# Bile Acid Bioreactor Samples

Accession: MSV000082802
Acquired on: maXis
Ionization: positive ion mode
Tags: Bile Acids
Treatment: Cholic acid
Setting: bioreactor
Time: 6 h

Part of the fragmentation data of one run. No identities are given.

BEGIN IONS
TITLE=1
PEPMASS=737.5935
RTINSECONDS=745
226.952 6
463.196 5
737.587 100
END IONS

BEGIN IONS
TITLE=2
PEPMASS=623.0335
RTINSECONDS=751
91.982 47
204.977 49
343.126 46
393.992 50
475.995 65
540.005 100
558.013 92
559.028 51
END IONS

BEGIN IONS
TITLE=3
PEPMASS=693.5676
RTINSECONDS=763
90.975 4
150.992 4
158.963 4
204.990 4
216.924 7
219.067 5
226.950 8
232.052 5
387.073 4
693.561 100
END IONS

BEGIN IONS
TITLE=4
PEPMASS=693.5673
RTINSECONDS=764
216.921 5
226.952 4
659.959 3
693.564 100
END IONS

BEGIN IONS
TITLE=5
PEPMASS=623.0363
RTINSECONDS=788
287.943 10
351.960 10
393.969 16
413.975 12
455.984 33
475.994 21
477.986 42
540.008 100
558.019 29
623.032 75
END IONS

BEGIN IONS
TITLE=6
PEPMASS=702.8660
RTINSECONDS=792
124.091 3
158.966 16
226.952 100
227.951 3
293.113 2
294.934 3
362.926 13
430.912 5
563.497 3
571.733 3
END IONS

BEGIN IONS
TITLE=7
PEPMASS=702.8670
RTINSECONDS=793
136.094 2
158.964 16
164.007 2
226.951 100
227.958 3
228.957 2
294.937 4
362.923 10
430.913 5
658.494 2
END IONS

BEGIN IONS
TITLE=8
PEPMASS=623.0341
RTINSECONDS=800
289.946 10
393.970 18
413.974 19
455.986 20
475.991 23
477.988 48
540.007 87
541.005 18
558.019 21
623.033 100
END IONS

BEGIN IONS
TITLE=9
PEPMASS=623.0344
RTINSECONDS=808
331.952 11
393.971 20
415.972 13
455.985 13
475.994 21
477.990 41
540.005 100
541.009 14
558.015 30
623.033 94
END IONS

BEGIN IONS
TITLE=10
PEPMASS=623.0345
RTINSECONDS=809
393.971 21
413.977 16
415.973 14
455.989 17
475.993 19
477.988 37
540.005 100
541.010 9
558.017 30
623.031 97
END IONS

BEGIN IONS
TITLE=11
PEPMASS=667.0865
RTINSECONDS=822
136.063 6
454.727 6
507.787 6
539.990 10
622.027 100
623.039 20
626.310 5
END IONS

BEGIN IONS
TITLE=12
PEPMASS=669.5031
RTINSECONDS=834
223.065 6
312.050 6
540.017 12
546.918 6
552.852 7
602.030 8
622.035 100
622.955 5
623.029 41
624.034 7
END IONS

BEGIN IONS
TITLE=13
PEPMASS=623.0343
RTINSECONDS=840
393.970 18
413.978 11
415.973 14
455.987 17
475.993 22
477.989 34
540.006 100
541.010 10
558.016 30
623.032 93
END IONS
